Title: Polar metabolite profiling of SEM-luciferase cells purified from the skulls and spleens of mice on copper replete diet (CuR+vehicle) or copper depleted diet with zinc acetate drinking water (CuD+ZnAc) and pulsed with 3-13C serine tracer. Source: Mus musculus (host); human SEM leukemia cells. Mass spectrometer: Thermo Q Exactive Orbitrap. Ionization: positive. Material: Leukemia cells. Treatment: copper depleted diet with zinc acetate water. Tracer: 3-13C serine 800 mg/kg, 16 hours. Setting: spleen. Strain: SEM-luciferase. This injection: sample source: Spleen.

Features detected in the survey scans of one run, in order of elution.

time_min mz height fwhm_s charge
13.61 459.048 7.9e4 60 -
13.61 658.476 6.0e4 13 -
13.61 174.112 5.5e4 42 -
13.63 419.060 2.2e5 67 -
13.63 304.055 1.5e5 12 -
13.63 117.113 1.3e5 153 -
13.63 366.022 1.2e5 15 -
13.63 830.427 6.6e4 61 -
13.63 194.044 6.3e4 11 -
13.63 163.147 5.4e4 11 -
13.63 207.122 4.8e4 21 -
13.63 181.060 4.5e4 6 -
13.69 283.181 5.3e4 36 -
13.71 779.761 1.1e5 9 -
13.71 481.053 8.6e4 16 -
13.73 779.306 1.3e5 11 -
13.73 129.102 6.3e4 22 -
13.73 166.097 5.1e4 26 -
13.73 95.060 5.0e4 15 -
13.75 714.527 2.4e5 14 -
13.75 145.133 6.3e4 21 -
13.75 196.006 5.2e4 29 -
13.75 250.138 4.5e4 8 -
13.77 714.610 2.5e5 33 -
13.77 84.080 9.8e4 33 -
13.77 201.232 6.0e4 35 -
13.77 163.075 5.6e4 33 -
13.77 358.351 5.6e4 13 -
13.77 169.133 5.5e4 9 -
13.77 230.135 5.3e4 25 -
13.77 301.273 4.8e4 11 -
13.77 172.169 4.8e4 26 -
13.77 340.196 4.7e4 12 -
13.79 130.086 5.5e5 25 -
13.79 189.178 1.7e5 189 -
13.79 449.312 1.6e5 180 -
13.79 779.396 1.1e5 19 -
13.79 90.094 8.2e4 26 -
13.79 415.367 5.1e4 8 -
13.81 779.488 1.7e5 22 -
13.81 779.669 1.3e5 33 -
13.81 177.108 8.0e4 20 -
13.81 82.013 5.7e4 12 -
13.81 166.049 5.7e4 34 -
13.81 114.115 5.6e4 48 -
13.81 221.000 5.5e4 13 -
13.81 140.106 5.1e4 18 -
13.81 421.313 4.8e4 12 -
13.83 199.090 1.1e5 19 -
13.83 136.100 9.1e4 21 -
13.83 191.076 5.7e4 15 -
13.83 178.158 5.4e4 24 -
13.85 154.123 2.0e5 22 -
13.85 857.541 6.6e4 18 -
13.85 464.345 4.4e4 14 -
13.87 160.060 5.9e4 20 -
13.87 240.155 4.8e4 13 -
13.88 714.860 2.1e5 34 -
13.88 160.075 7.9e4 95 -
13.88 88.021 6.1e4 68 -
13.88 171.076 6.1e4 44 -
13.90 714.443 1.9e5 9 3
13.90 710.188 9.8e4 22 -
13.90 137.116 9.2e4 19 -
13.90 857.340 7.0e4 12 -
13.90 237.159 6.4e4 58 -
13.90 208.059 5.9e4 31 -
13.90 399.373 5.2e4 7 -
13.90 127.072 5.1e4 21 -
13.90 220.130 5.0e4 28 -
13.92 714.945 1.7e5 16 -
13.92 779.578 1.6e5 28 -
13.92 779.942 6.1e4 12 -
13.94 714.360 7.8e4 12 -
13.94 350.289 5.4e4 13 -
13.98 392.984 7.8e4 18 -
13.98 168.101 5.1e4 8 -
14.00 349.024 1.1e5 24 -
14.00 241.150 5.6e4 29 -
14.00 254.169 5.5e4 12 -
14.00 254.205 5.1e4 36 -
14.02 366.048 4.2e5 18 -
14.02 118.082 9.1e4 18 -
14.02 281.020 7.6e4 15 -
14.02 196.132 5.1e4 13 -
14.02 145.985 5.0e4 25 -
14.04 371.003 1.7e5 18 -
14.04 779.305 8.8e4 9 -
14.04 600.965 7.4e4 20 -
14.04 184.096 5.5e4 11 -
14.04 123.091 4.8e4 13 -
14.04 172.115 4.7e4 7 -
14.06 401.011 5.1e4 7 -
14.08 285.196 4.7e4 14 -
14.10 367.052 6.6e4 12 -
14.10 273.025 6.4e4 99 -
14.10 152.016 4.4e4 15 -
14.12 714.693 2.7e5 38 -
14.12 210.074 5.6e4 35 -
14.12 164.070 5.6e4 5 -
14.12 173.116 5.3e4 14 -
14.12 228.155 5.0e4 25 -
14.12 252.153 5.0e4 31 -
14.12 356.151 4.6e4 14 -
14.12 358.351 4.6e4 14 -
14.14 119.085 1.9e5 33 -
14.14 202.143 5.0e4 20 -
14.18 208.059 5.7e4 13 -
14.18 115.086 5.5e4 11 -
14.18 796.510 5.1e4 9 -
14.18 207.122 5.0e4 21 -
14.18 382.324 4.9e4 8 -
14.20 560.076 8.2e4 22 -
14.20 710.045 7.2e4 8 -
14.20 477.339 7.1e4 151 -
14.20 830.427 7.0e4 22 -
14.20 171.076 6.1e4 13 -
14.20 280.181 5.4e4 40 -
14.20 225.193 5.1e4 13 -
14.20 195.185 4.8e4 6 -
14.20 129.102 4.7e4 8 -
14.20 258.199 4.6e4 9 -
14.20 181.060 4.6e4 8 -
14.22 461.181 7.3e4 49 -
14.22 337.315 5.9e4 27 -
14.22 299.246 5.7e4 26 -
14.22 377.307 5.3e4 9 -
14.22 196.006 5.2e4 19 -
14.22 166.097 5.2e4 16 -
14.22 339.248 4.7e4 24 -
14.24 145.133 7.1e4 51 -
14.24 709.759 6.8e4 12 -
14.24 333.286 5.0e4 21 -
14.26 185.117 1.7e5 18 -
14.26 779.579 9.7e4 8 -
14.26 512.383 6.8e4 33 -
14.30 178.049 4.8e4 21 -
14.32 221.000 8.0e4 34 -
14.34 138.105 3.2e5 24 -
14.34 162.054 7.2e4 55 -
14.34 158.092 6.6e4 15 -
14.34 178.158 5.8e4 15 -
14.34 204.911 5.2e4 12 -
14.34 142.049 4.9e4 15 -
14.36 184.130 5.6e5 20 -
14.36 157.169 3.2e5 145 -
14.36 167.103 2.4e5 18 -
14.36 207.107 2.2e5 22 -
14.36 187.131 1.5e5 22 -
14.36 75.075 1.1e5 22 -
14.36 181.033 9.9e4 135 -
14.36 176.116 8.7e4 18 -
14.36 229.087 8.6e4 16 -
14.36 243.053 6.6e4 82 -
14.36 197.100 6.3e4 7 -
14.36 285.196 6.3e4 12 -
14.36 236.160 6.2e4 31 -
14.36 186.133 6.1e4 12 -
14.36 238.085 5.9e4 76 -
14.36 229.113 5.7e4 11 -
14.36 193.122 5.5e4 9 -
14.36 257.216 4.9e4 14 -
14.36 115.086 4.8e4 11 -
14.36 254.169 4.6e4 6 -
14.37 476.277 7.1e4 147 -
14.37 120.090 6.8e4 192 -
14.37 174.112 6.2e4 21 -
14.37 240.155 6.1e4 9 -
14.37 307.256 5.7e4 19 -
14.37 143.081 5.7e4 39 -
14.37 160.060 5.5e4 14 -
14.37 284.187 5.2e4 22 -
14.41 122.084 1.6e5 22 -
14.41 185.133 1.3e5 21 -
14.41 241.150 6.4e4 20 -
14.41 165.113 6.1e4 68 -
14.43 97.076 5.2e4 12 -
14.45 445.310 5.2e4 8 -
14.45 185.194 4.5e4 8 -
14.47 118.081 1.1e5 55 -
14.47 194.080 6.4e4 29 -
14.47 164.070 6.3e4 48 -
14.47 201.232 6.1e4 49 -
14.47 193.143 5.5e4 29 -
14.47 164.006 5.4e4 21 -
14.47 234.181 4.7e4 11 -
14.47 283.181 4.6e4 12 -
14.47 371.271 4.4e4 15 -
14.49 397.376 6.8e4 41 -
14.49 162.091 5.9e4 88 -
14.49 399.373 5.5e4 13 -
14.49 166.049 5.1e4 6 -
14.49 244.927 4.9e4 8 -
14.49 300.205 4.9e4 9 -
14.49 129.102 4.9e4 8 -
14.49 350.289 4.6e4 9 -
14.49 226.068 4.6e4 11 -
14.51 123.091 5.8e4 24 -
14.51 171.076 5.6e4 12 -
14.53 309.215 6.0e4 34 -
